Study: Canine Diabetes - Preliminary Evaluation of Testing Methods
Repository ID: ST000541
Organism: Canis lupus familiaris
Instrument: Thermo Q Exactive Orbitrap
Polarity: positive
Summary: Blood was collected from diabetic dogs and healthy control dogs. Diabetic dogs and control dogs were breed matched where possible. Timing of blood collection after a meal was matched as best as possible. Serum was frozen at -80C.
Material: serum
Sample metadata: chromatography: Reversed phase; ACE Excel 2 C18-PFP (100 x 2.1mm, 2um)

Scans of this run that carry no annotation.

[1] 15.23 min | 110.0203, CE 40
|m/z|I(rel)|
|:---|:---|
|60.8892|603|
|69.0451|670|
|80.8765|620|
|84.0031|966|
|87.0039|10000|
|88.0041|5376|
|96.0095|3274|
|97.0095|8242|
|106.0151|1158|

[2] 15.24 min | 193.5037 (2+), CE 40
|m/z|I(rel)|
|:---|:---|
|57.2909|988|
|64.0549|1022|
|66.7600|1118|
|67.0246|1140|
|102.9485|1392|
|103.0155|1054|
|112.0356|1378|
|125.9637|1650|
|135.0435|10000|
|155.9742|2876|
|286.3034|1516|

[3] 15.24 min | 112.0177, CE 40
|m/z|I(rel)|
|:---|:---|
|88.0043|9258|
|89.0022|3960|
|91.0259|1266|
|97.0097|9966|
|98.0073|10000|
|106.0145|1453|

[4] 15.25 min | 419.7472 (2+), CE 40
|m/z|I(rel)|
|:---|:---|
|67.0543|642|
|71.0729|2935|
|71.0856|548|
|77.6864|459|
|83.0857|504|
|86.0964|10000|
|91.0539|649|
|98.9842|751|
|124.9997|4221|
|131.0002|1848|
|140.9835|892|
|148.9885|546|
|149.0080|508|
|155.0005|639|
|157.0153|800|
|163.0159|3342|
|166.4970|442|
|167.0006|1060|
|169.0156|993|
|174.9904|957|
|184.0732|4500|
|189.0050|1022|
|216.1882|442|
|223.0244|576|
|335.1659|555|
|475.2891|501|
|478.3269|8027|
|479.3333|1105|

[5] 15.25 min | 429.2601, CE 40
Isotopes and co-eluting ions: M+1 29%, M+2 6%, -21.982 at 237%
|m/z|I(rel)|
|:---|:---|
|57.0702|618|
|63.0808|395|
|86.0964|1029|
|104.0214|412|
|135.9419|424|
|149.0961|532|
|163.0153|560|
|165.0917|464|
|429.2614|10000|

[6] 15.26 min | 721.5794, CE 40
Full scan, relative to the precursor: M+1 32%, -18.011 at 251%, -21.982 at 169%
|m/z|I(rel)|
|:---|:---|
|62.0679|1016|
|86.0966|4502|
|124.9992|2754|
|172.0818|1332|
|184.0734|10000|
|228.1868|1215|
|282.3359|1165|
|397.2734|5679|
|424.1311|1246|
|473.6709|1306|
|488.4613|1511|
|705.9542|1392|
|721.5765|2661|

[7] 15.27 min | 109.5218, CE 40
|m/z|I(rel)|
|:---|:---|
|65.9924|127|
|68.0497|163|
|69.0356|121|
|69.0449|302|
|71.9404|906|
|72.9372|312|
|74.9977|2761|
|77.9987|517|
|81.9089|137|
|84.0029|1624|
|86.0063|296|
|87.0039|10000|
|90.9478|167|
|96.0094|1844|
|98.0135|1202|

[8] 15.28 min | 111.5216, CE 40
|m/z|I(rel)|
|:---|:---|
|73.0940|478|
|88.0043|7207|
|89.0021|3035|
|97.0096|10000|
|98.0070|4714|
|106.0147|686|

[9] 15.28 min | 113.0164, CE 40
|m/z|I(rel)|
|:---|:---|
|83.0602|1311|
|89.0023|10000|
|90.0006|1801|
|98.0069|7690|
|99.0060|3174|
|107.0128|1777|

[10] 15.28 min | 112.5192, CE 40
|m/z|I(rel)|
|:---|:---|
|83.0602|1224|
|89.0018|4875|
|90.0009|1047|
|98.0071|10000|
|99.0061|780|
|107.0127|989|

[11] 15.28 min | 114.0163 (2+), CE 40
|m/z|I(rel)|
|:---|:---|
|54.0343|1093|
|55.8756|1080|
|56.8693|1041|
|69.7003|944|
|71.0291|5059|
|73.4164|902|
|74.0600|1278|
|80.0343|1792|
|81.0165|1063|
|83.0605|7988|
|86.2158|1099|
|90.0005|6851|
|91.0007|5083|
|95.0608|1333|
|99.0060|10000|
|100.0058|7559|
|109.0104|1072|
|119.9572|1708|
|121.9666|1161|
|123.9640|1054|
|128.4475|1077|
|181.1235|1000|
|213.5225|1131|

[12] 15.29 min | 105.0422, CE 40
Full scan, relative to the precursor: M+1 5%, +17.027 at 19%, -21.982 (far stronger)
|m/z|I(rel)|
|:---|:---|
|58.0653|942|
|60.0810|1357|
|64.0159|9165|
|92.0761|697|
|105.0450|10000|

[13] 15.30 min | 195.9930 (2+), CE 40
|m/z|I(rel)|
|:---|:---|
|51.9403|2111|
|57.2093|999|
|64.6108|896|
|68.9429|4878|
|71.9404|1014|
|72.9584|860|
|72.9627|1203|
|83.9298|1278|
|84.9375|1522|
|89.2955|934|
|95.0492|1664|
|102.9479|5220|
|103.9558|1638|
|104.5005|959|
|104.6616|953|
|118.9432|1179|
|125.9647|5811|
|126.9715|1062|
|140.9516|1019|
|143.9747|1368|
|149.9610|4390|
|153.9594|1244|
|155.9742|10000|
|167.0700|1416|
|167.9712|1086|
|178.9909|3809|
|298.4760|1127|

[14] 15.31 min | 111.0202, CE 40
|m/z|I(rel)|
|:---|:---|
|88.0042|5698|
|88.5034|1122|
|97.0096|10000|
|98.0077|919|
|99.5122|933|

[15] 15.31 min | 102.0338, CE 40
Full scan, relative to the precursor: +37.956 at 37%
|m/z|I(rel)|
|:---|:---|
|59.0607|2566|
|60.0447|10000|
|61.0398|845|
|61.0481|528|

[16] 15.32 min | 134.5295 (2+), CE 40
|m/z|I(rel)|
|:---|:---|
|61.9280|458|
|78.4929|148|
|80.9952|159|
|90.0007|5376|
|90.5026|173|
|91.0006|2659|
|94.0399|205|
|98.5084|531|
|99.0062|10000|
|99.5079|629|
|100.0058|5620|
|101.5085|2712|
|102.0105|455|
|102.5085|2015|
|108.0115|1311|
|109.0112|919|
|110.5140|2057|
|111.5140|951|
|113.0171|560|
|114.0166|154|
|119.9571|1876|
|120.9654|963|
|121.9567|1096|
|122.9647|207|
|137.9673|1736|
|139.9668|1033|
|142.9737|224|
|144.9729|153|

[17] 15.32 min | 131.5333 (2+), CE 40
|m/z|I(rel)|
|:---|:---|
|57.9351|213|
|67.4911|108|
|76.4961|191|
|78.9988|339|
|87.0040|173|
|88.0043|6138|
|88.5066|211|
|89.0021|1306|
|90.5070|133|
|97.0095|10000|
|97.5115|560|
|98.0072|2416|
|99.5121|2227|
|100.0145|169|
|100.5100|637|
|106.0149|1475|
|107.0122|337|
|108.5177|1260|
|109.5154|337|
|111.0202|237|
|115.9641|2238|
|116.9722|837|
|117.9598|493|
|118.9678|184|
|133.9748|1429|
|135.9701|349|
|138.9801|414|
|156.9911|145|

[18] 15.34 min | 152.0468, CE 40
|m/z|I(rel)|
|:---|:---|
|57.9351|231|
|69.9937|104|
|78.9988|500|
|79.9966|133|
|88.0041|8423|
|89.0021|2001|
|97.0096|10000|
|98.0072|2908|
|100.0141|430|
|106.0146|1101|
|107.0123|284|
|109.0188|124|
|111.0201|1401|
|112.0177|438|
|115.9638|2600|
|116.9719|914|
|117.9594|639|
|118.9670|262|
|120.0257|124|
|133.9745|1676|
|135.9697|406|
|138.9797|568|
|140.9749|161|

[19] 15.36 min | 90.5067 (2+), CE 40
|m/z|I(rel)|
|:---|:---|
|74.8555|9824|
|112.2188|10000|
|166.8665|9604|
|180.9155|9678|

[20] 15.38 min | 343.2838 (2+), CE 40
|m/z|I(rel)|
|:---|:---|
|52.2663|923|
|57.0704|1154|
|58.8457|959|
|61.3969|1049|
|72.8623|908|
|82.0655|1395|
|86.0964|2428|
|108.1944|914|
|125.0002|3848|
|129.0689|1115|
|160.6738|869|
|184.0728|10000|
|192.3929|1031|
|204.1076|981|
|264.2675|6895|
|421.9366|1002|
|515.0805|1088|

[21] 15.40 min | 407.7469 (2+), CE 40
|m/z|I(rel)|
|:---|:---|
|57.0700|1205|
|58.0884|1013|
|60.0808|1399|
|63.2428|941|
|69.0699|1510|
|71.0730|1897|
|74.6116|1019|
|86.0964|10000|
|93.0365|1611|
|113.3018|1035|
|116.9838|1055|
|124.9996|2438|
|149.0235|4062|
|163.0153|1641|
|184.0736|9668|
|189.0059|2224|
|256.5208|1041|
|417.6977|1126|
|478.3268|6108|
|681.0764|1167|
|749.2263|1180|
|755.6264|1102|

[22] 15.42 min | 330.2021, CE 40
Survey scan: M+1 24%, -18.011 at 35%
|m/z|I(rel)|
|:---|:---|
|60.0018|3896|
|124.0868|10000|
|125.9199|4304|
|183.0577|4182|
|207.1237|7485|
|225.8083|4309|
|236.0162|5444|
|315.1729|7183|

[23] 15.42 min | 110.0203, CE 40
|m/z|I(rel)|
|:---|:---|
|74.9976|1498|
|87.0039|6113|
|88.0043|5381|
|96.0096|687|
|97.0095|10000|
|106.0145|891|

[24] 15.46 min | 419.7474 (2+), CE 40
|m/z|I(rel)|
|:---|:---|
|71.0731|2537|
|81.0698|923|
|86.0964|10000|
|91.0540|704|
|95.0857|691|
|98.9838|867|
|124.9997|2654|
|131.0000|1749|
|140.9843|922|
|153.9924|499|
|155.0004|634|
|157.0159|593|
|163.0159|2296|
|166.9995|679|
|169.0157|586|
|174.9895|749|
|184.0730|3799|
|189.0061|1001|
|203.0210|669|
|203.4568|527|
|223.0262|558|
|274.0007|493|
|276.1687|522|
|478.3273|5098|
|479.3341|1857|
|520.5000|560|
|682.9575|618|
|781.2629|511|

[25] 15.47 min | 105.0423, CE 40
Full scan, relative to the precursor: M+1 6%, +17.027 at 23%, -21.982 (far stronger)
|m/z|I(rel)|
|:---|:---|
|58.0655|1353|
|60.0810|1064|
|64.0160|10000|
|105.0450|8735|

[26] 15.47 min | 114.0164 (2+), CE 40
|m/z|I(rel)|
|:---|:---|
|53.7697|983|
|54.6140|950|
|56.3917|902|
|59.7601|825|
|71.0291|4465|
|73.0760|1065|
|74.0599|1753|
|78.8338|955|
|82.5374|1050|
|83.0606|8975|
|86.9837|936|
|90.0006|7881|
|91.0007|5781|
|97.0281|1154|
|99.0058|10000|
|100.0062|5107|
|108.0107|1029|
|119.9570|2013|
|121.9660|1085|
|137.9674|1907|
|144.0426|894|
|197.0759|887|
|217.6292|1024|
|221.7898|976|

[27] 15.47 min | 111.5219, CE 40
|m/z|I(rel)|
|:---|:---|
|80.0738|616|
|88.0041|6987|
|89.0021|2725|
|97.0096|10000|
|98.0072|5986|
|106.0146|1324|

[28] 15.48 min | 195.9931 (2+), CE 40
|m/z|I(rel)|
|:---|:---|
|51.9403|1862|
|51.9546|1107|
|54.5490|1425|
|68.9429|4695|
|84.3123|1076|
|84.9378|2069|
|85.0223|1083|
|85.9454|2240|
|95.0488|1740|
|102.9482|4839|
|103.9557|1729|
|117.1544|1219|
|118.9432|1581|
|125.9639|5376|
|131.9747|1473|
|143.9747|2469|
|144.9829|1442|
|149.9617|2529|
|153.9586|2474|
|155.9743|10000|
|172.9778|1440|
|178.9912|4741|
|184.8705|1146|
|189.2463|1200|
|210.7746|1133|
|292.9002|1126|
|324.6860|1183|

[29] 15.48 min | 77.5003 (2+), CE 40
|m/z|I(rel)|
|:---|:---|
|54.1352|1489|
|60.0448|10000|
|68.8293|1333|
|79.5093|1282|
|87.1254|1231|
|93.1062|1449|
|98.3699|1320|

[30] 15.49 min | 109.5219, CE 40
|m/z|I(rel)|
|:---|:---|
|65.9925|138|
|68.0496|215|
|69.0450|1020|
|71.9402|651|
|72.9373|283|
|74.9977|2834|
|77.9986|301|
|82.0649|164|
|84.0029|1570|
|86.0062|544|
|87.0040|10000|
|93.0444|223|
|96.0093|1923|
|98.0133|1026|
|99.9476|132|
|103.0125|116|
